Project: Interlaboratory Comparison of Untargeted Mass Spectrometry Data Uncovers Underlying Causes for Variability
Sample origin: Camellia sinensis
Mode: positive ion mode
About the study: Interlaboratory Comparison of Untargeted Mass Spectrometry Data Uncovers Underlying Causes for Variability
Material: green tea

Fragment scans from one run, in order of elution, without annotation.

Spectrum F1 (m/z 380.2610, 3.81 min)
186.150|100
187.153|12
168.139|3
186.188|2

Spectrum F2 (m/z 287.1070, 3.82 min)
121.029|100
245.082|97
193.050|46
107.050|25
246.085|16
269.081|14
147.045|12
139.040|10
122.032|8
167.035|6
194.053|5
255.066|5
227.071|4
199.075|4
161.024|3
213.056|3
270.085|3
178.026|3
209.061|3
241.087|2
181.065|2
245.125|2

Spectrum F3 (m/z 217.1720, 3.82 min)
203.071|100
201.165|38
201.055|21
119.086|17
159.119|17
135.118|16
145.102|15
136.932|14
121.102|12
161.096|12
199.148|11
204.075|10
163.113|10
107.086|9
109.102|9
175.149|8
161.134|8
157.102|7
95.084|6
105.071|6
131.088|6
135.081|6

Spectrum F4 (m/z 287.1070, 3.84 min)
121.029|100
245.081|96
193.050|45
203.035|38
107.050|21
269.080|17
246.084|16
147.045|14
139.040|9
122.033|8
167.035|6
204.037|6
255.066|6
194.054|5
227.072|5
199.076|4
151.040|4
241.084|3
161.024|3
272.070|3
213.055|3
85.065|3

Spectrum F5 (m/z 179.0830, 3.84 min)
147.045|100
137.061|28
119.049|28
97.969|17
148.047|14
98.963|13
133.067|13
141.960|8
91.055|8
151.077|7
161.059|5
164.045|5
163.077|4
100.958|4
105.071|3
138.060|3
163.008|3
153.071|3
152.061|2
163.040|2
165.071|2
134.068|2

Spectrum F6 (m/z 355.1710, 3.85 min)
215.107|100
179.071|86
153.056|60
137.060|44
163.040|42
147.045|39
311.128|34
337.108|33
163.077|23
283.059|20
339.119|17
175.077|16
183.081|16
177.092|15
180.074|15
123.045|14
251.106|14
281.122|14
309.107|12
187.078|12
216.110|11
231.101|11

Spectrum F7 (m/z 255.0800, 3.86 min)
137.024|100
147.045|52
199.075|24
239.072|19
211.078|18
227.070|16
163.072|12
242.060|11
138.027|8
237.056|8

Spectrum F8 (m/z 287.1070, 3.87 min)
137.060|100
245.081|51
121.029|44
193.050|23
203.034|22
154.087|16
163.074|15
112.077|15
167.071|14
107.051|11
246.086|9
179.070|8
147.045|8
269.080|8
139.040|6
138.065|6
205.085|4
167.032|4
123.047|4
122.032|3
213.054|3
255.062|3

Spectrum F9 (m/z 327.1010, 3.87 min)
282.104|100
310.098|56
163.075|31
283.106|20
177.089|18
311.099|11
289.142|9
207.102|9
135.116|6
225.109|6
137.062|5
286.047|4
310.155|4
308.227|4
239.127|4
287.123|4
137.024|4
267.097|3
149.136|3
285.184|3
163.112|3
267.156|3

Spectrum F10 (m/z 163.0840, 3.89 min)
124.957|100
55.029|38
109.053|32
131.048|24
135.084|18
107.087|16
105.071|16
91.056|16
121.102|15
84.960|14
125.957|14
135.045|13
147.082|13
103.055|12
136.065|11
83.929|10
82.040|10
79.055|9
123.081|9
117.034|9
107.052|9
80.024|8

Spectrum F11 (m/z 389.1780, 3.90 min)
193.050|100
339.051|92
313.071|76
184.171|39
137.061|37
163.075|33
357.062|27
209.081|23
371.150|16
167.072|16
340.054|16
314.074|16
194.052|14
191.072|14
131.049|13
161.026|11
167.035|8
205.084|7
175.075|7
177.091|7
203.109|7
231.105|6

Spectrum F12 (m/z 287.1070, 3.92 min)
153.019|100
161.061|71
245.081|8
154.024|8
121.029|8
241.086|6
162.065|6
193.048|6
135.081|6
151.040|6
163.074|5
203.033|4
269.080|4
213.089|4
137.059|4
179.036|3
107.048|3

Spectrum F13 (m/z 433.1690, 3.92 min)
263.056|100
287.089|48
397.128|31
257.083|31
195.030|25
219.031|25
245.050|23
353.104|21
395.148|21
264.060|18
167.072|17
137.060|14
329.101|12
379.112|12
129.056|12
193.088|12
177.054|11
299.090|10
137.022|10
311.092|10
396.149|10
281.063|9

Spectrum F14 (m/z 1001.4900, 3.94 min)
469.331|100
631.384|94
649.395|68
487.342|56
632.388|40
825.427|33
470.335|32
650.398|31
488.344|19
826.429|16
633.391|10
645.364|8
651.402|6
451.321|6
471.336|6
613.373|6
827.432|5
663.372|5
807.413|4
489.349|3
614.375|3
452.326|3

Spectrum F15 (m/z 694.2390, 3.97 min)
240.066|100
241.069|16
97.030|15
276.087|13
144.045|13
258.076|12
214.086|5
174.057|3
145.049|3
429.192|3
242.070|3
277.090|3
212.067|2
196.078|2

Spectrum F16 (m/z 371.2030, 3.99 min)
193.087|100
167.071|63
217.123|59
163.076|48
207.102|42
137.061|41
177.092|14
194.091|13
218.126|10
353.065|7
203.108|7
247.133|6
208.105|6
164.079|6
168.076|6
185.096|5
307.133|5
191.107|5
221.118|5
339.160|4
138.063|4
181.086|3

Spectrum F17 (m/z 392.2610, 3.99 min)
198.150|100
199.153|12

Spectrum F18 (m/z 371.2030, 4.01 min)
193.087|100
163.076|52
167.071|52
217.123|52
207.102|38
137.061|36
123.045|14
194.091|14
177.091|13
149.061|12
203.107|10
218.124|8
247.133|8
168.076|7
185.096|6
221.117|6
164.080|5
189.091|5
208.107|5
307.133|5
175.076|5
311.091|5

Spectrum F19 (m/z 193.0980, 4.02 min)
138.067|100
113.965|92
161.061|90
133.066|71
105.071|54
135.046|30
133.102|23
72.937|21
115.056|16
147.118|16
114.946|9
162.062|8
139.068|8
71.952|7
111.967|7
93.070|7
135.117|7
134.069|7
175.077|6
137.060|6
107.087|6
178.056|6

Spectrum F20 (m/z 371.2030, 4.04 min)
193.087|100
163.077|52
167.071|49
137.061|48
217.123|47
207.102|38
123.045|21
149.059|16
194.089|14
203.107|14
177.093|11
218.125|8
208.105|8
175.076|6
164.080|6
339.090|6
177.055|6
179.071|6
168.073|6
325.104|5
185.098|5
247.136|5

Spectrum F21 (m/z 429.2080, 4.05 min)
395.077|100
118.088|89
269.082|77
137.059|74
136.065|63
414.233|44
87.039|42
181.090|38
351.083|37
251.108|36
410.225|33
274.146|32
147.042|31
219.174|31
107.087|30
411.077|30
397.246|30
399.236|28
201.125|27
413.085|27
299.090|27
392.219|26

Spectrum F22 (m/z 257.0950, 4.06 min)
137.024|100
147.045|59
239.070|21
215.072|20
159.081|14
211.076|13
187.075|11
136.932|10
138.029|9
197.059|8
242.057|8
169.065|8
163.075|7
163.040|7
240.072|7
177.092|6
148.048|6
137.061|5
171.084|4
176.964|4
243.063|4
212.078|3

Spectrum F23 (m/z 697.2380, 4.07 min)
257.081|100
261.076|76
147.045|47
167.035|24
258.085|17
215.071|17
97.029|15
262.080|12
279.087|11
137.025|10
419.134|8
159.081|6
243.066|6
148.048|5
299.091|5
168.038|3
216.074|3
187.076|3
280.091|2
259.087|2
257.127|2
197.060|2

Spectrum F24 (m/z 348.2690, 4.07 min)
154.160|100
155.162|14
307.094|5
137.062|5
163.076|4
333.207|4
334.218|3
307.060|3
107.086|3
271.086|3
151.075|3
306.110|2
204.036|2
181.091|2
332.183|2
125.100|2
332.230|2

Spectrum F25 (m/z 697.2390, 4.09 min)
257.082|100
261.076|65
147.045|41
167.035|22
258.085|16
215.071|15
97.029|12
279.087|11
262.079|10
419.134|9
137.024|7
159.081|6
243.065|5
148.048|4
299.092|3
187.077|3
257.127|2
259.087|2
420.139|2
216.074|2

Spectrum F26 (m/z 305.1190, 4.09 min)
203.035|100
204.038|13
203.076|3

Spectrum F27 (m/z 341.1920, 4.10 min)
163.077|100
137.061|98
217.122|64
177.092|52
164.079|12
185.097|9
218.128|8
131.049|8
151.075|8
203.108|7
138.065|6
191.109|6
309.075|6
178.094|5
145.066|4
107.088|3
173.096|3
133.065|3
207.104|3
165.086|3
301.109|3
323.131|2

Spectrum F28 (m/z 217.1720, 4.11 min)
119.086|100
135.118|92
161.097|84
121.102|75
199.148|68
157.102|61
201.164|50
159.118|38
175.112|38
135.081|36
107.087|35
145.102|25
185.096|22
175.149|19
163.112|18
133.102|18
109.102|16
93.070|16
143.086|16
161.133|16
105.071|15
147.118|15

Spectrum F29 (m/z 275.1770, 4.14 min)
137.061|100
179.070|41
193.930|41
153.057|37
175.920|20
232.170|18
234.031|15
133.103|14
195.933|14
138.064|12
193.091|12
163.074|11
180.077|11
107.087|11
147.045|10
136.114|10
119.089|10
177.057|9
147.118|9
145.105|9
201.046|9
159.121|8

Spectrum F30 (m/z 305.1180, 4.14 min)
203.035|100
195.097|12
177.054|12
204.039|11
291.080|11
289.178|9
263.083|8
119.084|7
291.145|7
275.124|6
149.097|5
273.187|5
147.045|5
175.114|4
121.103|4
151.077|4
273.111|4
281.096|4
177.126|4
223.066|4
147.121|4
161.096|4

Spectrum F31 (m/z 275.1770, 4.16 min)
137.060|100
193.930|84
239.143|56
257.150|52
179.071|33
152.905|31
119.086|30
207.127|27
163.078|24
195.932|21
133.102|20
258.154|19
175.919|19
145.102|17
157.100|17
147.119|16
153.056|15
162.131|13

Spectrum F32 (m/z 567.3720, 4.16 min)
454.266|100
539.354|69
355.198|52
455.273|28
540.359|24
327.203|23
468.283|19
426.271|18
549.339|17
242.114|12
356.202|11
436.256|9
383.267|9
470.298|7
259.143|7
550.346|7
440.287|7
270.183|6
469.286|5
522.331|5
328.207|5
541.359|5

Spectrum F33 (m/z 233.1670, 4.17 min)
193.930|100
152.905|84
218.022|84
175.920|69
119.087|63
163.076|47
157.102|39
177.092|36
109.103|35
175.112|31
135.082|31
217.161|30
215.143|30
173.132|22
147.117|21
137.097|21
159.116|21
133.103|20
161.098|19
131.087|18
191.108|18
134.894|17

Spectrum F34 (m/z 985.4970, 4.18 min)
453.337|100
615.390|85
616.393|34
454.340|32
809.431|26
647.379|20
810.435|13
471.347|11
648.382|8
617.396|8
633.400|6
455.344|5
472.350|4
811.437|4
453.401|4
634.402|3
615.465|3

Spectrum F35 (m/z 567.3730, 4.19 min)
454.266|100
539.353|79
355.200|69
540.361|28
455.269|26
327.207|21
549.335|20
426.274|18
468.283|18
137.061|16
259.145|10
383.260|9
357.212|9
436.257|9
242.113|8
270.183|7
453.334|7
471.035|7
469.284|7
454.341|7
471.345|7
522.326|6

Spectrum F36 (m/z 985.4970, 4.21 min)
453.337|100
615.389|92
616.393|37
454.340|32
809.431|24
647.379|19
471.347|12
810.434|12
633.399|8
617.395|7
648.383|7
455.343|6
472.351|4
811.436|4
634.402|3
453.398|3
615.460|3

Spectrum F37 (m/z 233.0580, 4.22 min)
218.022|100
109.102|72
193.931|70
152.905|57
175.921|54
163.040|45
199.148|31
217.158|30
159.118|26
147.116|21
119.087|20
170.913|17
107.086|17
157.101|16
175.110|16
181.086|16
149.134|14
218.157|14
123.081|13
175.150|13
219.025|12
173.135|12

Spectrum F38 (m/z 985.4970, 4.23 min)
615.389|100
453.337|97
616.393|43
454.340|33
597.378|29
809.429|26
647.380|19
810.435|12
791.422|12
598.382|11
471.348|10
617.394|10
633.399|8
648.381|7
455.343|6
792.426|4
472.350|4
811.438|4
634.405|3
599.386|2

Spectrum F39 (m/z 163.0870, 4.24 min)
124.957|100
135.080|62
107.086|54
91.055|44
145.030|39
131.050|38
135.045|36
79.055|24
105.071|20
107.051|20
117.035|20
103.055|19
121.065|17
121.101|14
96.045|14
117.069|13
83.931|11
125.960|10
145.102|10
110.060|10
147.079|10
123.080|10

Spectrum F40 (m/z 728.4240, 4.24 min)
700.402|100
615.314|71
701.406|43
502.228|27
616.324|23
587.321|21
282.148|18
710.386|15
631.339|13
702.413|12
503.230|12
711.399|10
616.302|9
257.082|8
474.231|7
339.160|5
356.202|5

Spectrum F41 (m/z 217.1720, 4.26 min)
201.165|100
159.118|49
163.112|43
199.151|35
119.087|34
145.102|32
175.149|31
161.133|31
121.102|25
105.071|25
161.097|24
135.118|24
147.118|22
107.087|21
133.102|21
157.102|20
202.166|19
109.102|18
149.097|18
173.133|17
175.112|17
135.082|17

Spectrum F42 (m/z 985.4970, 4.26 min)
615.391|100
453.337|82
597.378|43
616.392|40
454.339|25
809.431|24
647.380|19
791.420|16
598.381|15
810.436|11
617.397|11
455.351|9
471.347|9
633.399|8
648.383|7
792.413|5
811.441|5
472.346|4
793.449|3
469.338|3
455.333|3
792.438|2

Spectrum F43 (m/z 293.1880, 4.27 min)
261.147|100
262.150|17
119.086|3
177.090|3
188.117|2
275.162|2
262.180|2

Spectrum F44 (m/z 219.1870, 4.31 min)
203.071|100
201.165|28
161.133|26
159.117|24
136.932|19
204.075|15
119.087|13
175.149|11
145.102|10
163.113|9
121.102|9
173.133|9
178.123|8
147.116|8
107.086|8
105.071|8
135.117|7
93.070|7
161.024|7
202.166|6
160.121|6
133.101|6

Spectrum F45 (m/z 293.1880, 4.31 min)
261.148|100
232.169|90
192.138|86
276.159|52
278.176|31
137.061|28
265.142|25
275.203|24
188.114|23
262.150|22
200.090|22
278.210|21
121.103|19
258.148|19
177.093|17
250.178|17
109.102|15
131.083|13
193.138|13
238.147|13
119.086|12
189.126|12

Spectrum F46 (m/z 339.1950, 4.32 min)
306.206|100
177.055|48
307.209|44
137.023|22
137.059|18
323.090|16
163.074|15
229.086|15
107.050|15
283.057|13
325.141|12
163.039|11
173.094|10
297.111|10
177.092|9
205.085|9
203.073|9
325.109|8
133.063|8
301.109|7
209.118|7
191.071|7

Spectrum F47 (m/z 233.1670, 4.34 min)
163.076|100
159.117|99
109.102|84
201.164|64
177.091|46
219.174|45
193.931|33
85.066|27
137.060|26
152.904|25
175.920|25
175.111|23
161.133|22
151.076|22
119.086|21
175.148|21
145.065|19
217.157|17
177.165|16
105.071|15
201.128|14
163.040|14

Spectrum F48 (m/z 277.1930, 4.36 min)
137.061|100
163.077|92
195.931|92
131.049|92
259.185|86
193.933|45
109.101|43
119.087|43
179.072|42
153.911|41
143.073|41
201.048|37
177.090|36
201.162|30
131.084|29
176.110|29
189.091|27
85.031|26
144.047|26
197.902|26
217.158|26
236.205|26

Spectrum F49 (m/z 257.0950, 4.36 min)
136.931|100
137.024|76
241.177|54
211.076|46
240.066|45
147.045|39
183.081|28
239.072|25
212.072|21
137.061|17
163.073|17
177.090|15
214.123|13
223.169|13
176.963|13
242.186|10
201.163|9
163.041|9
242.056|8
177.958|7
159.119|7
159.070|6

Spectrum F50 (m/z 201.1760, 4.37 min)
159.118|100
145.102|65
121.044|40
95.087|24
131.086|22
147.119|20
173.132|20
160.122|17
133.101|17
161.135|14
188.109|14
107.087|14
119.087|13
117.071|13
105.069|13
121.101|12
157.101|10
146.105|8
144.084|8
161.059|7
161.094|7
173.058|7

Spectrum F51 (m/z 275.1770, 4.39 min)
137.060|100
249.021|31
232.172|17
177.055|16
257.148|15
177.093|14
153.055|13
138.064|12
259.190|12
176.965|11
99.083|9
163.074|8
235.009|8
179.070|7
159.118|7
193.017|7
233.047|7
193.931|7
163.038|6
244.135|6
207.102|6
201.048|6

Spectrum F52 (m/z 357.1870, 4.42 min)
177.092|100
137.061|72
163.076|25
145.066|20
178.095|14
131.050|9
138.063|6
117.071|5
215.107|5
189.092|4
339.159|3
146.068|3
164.080|3
162.070|3
207.102|3

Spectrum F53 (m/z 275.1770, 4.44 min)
193.930|100
219.134|78
232.168|39
195.931|36
137.059|35
219.144|29
257.152|26
131.050|23
259.167|23
177.092|21
175.920|20
107.088|19
152.902|19
109.102|17
99.083|17
147.117|17
119.088|16
133.102|16
135.081|15
244.132|15
163.081|15
257.182|15

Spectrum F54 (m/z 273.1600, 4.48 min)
153.018|100
147.045|68
137.060|15
193.929|12
133.101|11
145.099|10
147.117|10
154.021|9
175.922|8
257.193|8
119.086|8
257.151|7
230.091|7
148.046|6
177.055|6
135.081|6
177.092|5

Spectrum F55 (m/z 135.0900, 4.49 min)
107.086|100
117.071|91
115.055|86
91.055|84
122.037|81
105.071|27
94.041|20
79.054|17
116.060|12
107.049|9
108.090|9
118.074|9
92.059|7
123.040|5
133.067|4
77.041|4
93.069|3
109.064|3

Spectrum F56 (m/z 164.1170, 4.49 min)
124.957|100
131.049|31
96.083|22
119.085|22
107.087|20
121.101|18
127.055|16
135.079|16
137.062|15
105.072|15
135.045|13
136.113|12
145.029|12
123.079|12
132.055|12
84.960|11
147.081|11
91.056|10
93.071|10
83.929|9
108.088|9
79.055|9

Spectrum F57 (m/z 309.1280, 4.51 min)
147.045|100
225.091|93
226.094|17
148.048|12
189.055|8
131.050|5
121.065|5
107.050|4
149.060|3

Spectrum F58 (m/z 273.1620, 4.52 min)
133.102|100
119.086|81
150.067|71
105.071|69
257.192|65
147.118|63
137.060|63
193.930|58
144.046|44
239.183|44
145.103|43
201.111|41
109.103|37
131.085|36
173.133|35
161.135|31
95.085|30
91.054|30
159.118|30
121.103|29
147.045|29
153.053|25

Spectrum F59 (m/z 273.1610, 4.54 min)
133.102|100
147.117|65
257.190|58
145.102|57
119.086|55
105.070|44
193.930|34
159.117|30
109.102|29
161.133|28
229.195|26
137.061|26
173.131|25
93.071|25
81.070|24
239.181|23
95.085|22
107.086|22
171.116|21
217.123|21
149.097|19
161.095|18

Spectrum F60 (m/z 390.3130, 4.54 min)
163.113|100
361.199|45
125.097|32
248.206|21
95.050|19
233.154|18
149.025|17
359.180|16
107.085|15
215.143|15
151.074|14
137.064|14
72.083|14
209.124|13
225.105|10
372.289|10
264.195|10
227.089|10
164.116|9
169.124|9
226.180|9
151.111|9

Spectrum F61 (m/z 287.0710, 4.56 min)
107.086|100
149.097|79
121.102|62
273.187|49
93.070|46
259.131|42
125.096|35
135.081|22
247.137|22
131.086|19
119.085|17
105.070|14
247.120|12
205.075|11
137.060|11
245.187|10
147.115|10
145.102|9
203.137|9
165.054|9
244.101|9
195.117|9

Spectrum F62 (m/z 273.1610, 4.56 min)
217.120|100
193.932|31
133.102|25
147.118|21
257.191|20
119.087|16
257.154|15
159.116|13
131.086|13
105.070|12
145.102|11
175.919|10
107.088|10
173.132|10
137.062|10
121.098|10
161.134|9
218.125|9
152.903|9
109.101|9
157.102|8
95.087|8

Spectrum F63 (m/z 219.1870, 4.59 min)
203.144|100
136.934|66
201.166|33
147.046|23
161.134|23
119.049|20
204.148|19
145.103|18
119.085|17
121.103|16
118.921|15
163.112|15
135.120|13
178.124|13
107.087|13
133.102|12
159.118|12
163.041|12
147.117|12
149.099|10
95.087|10
123.118|10
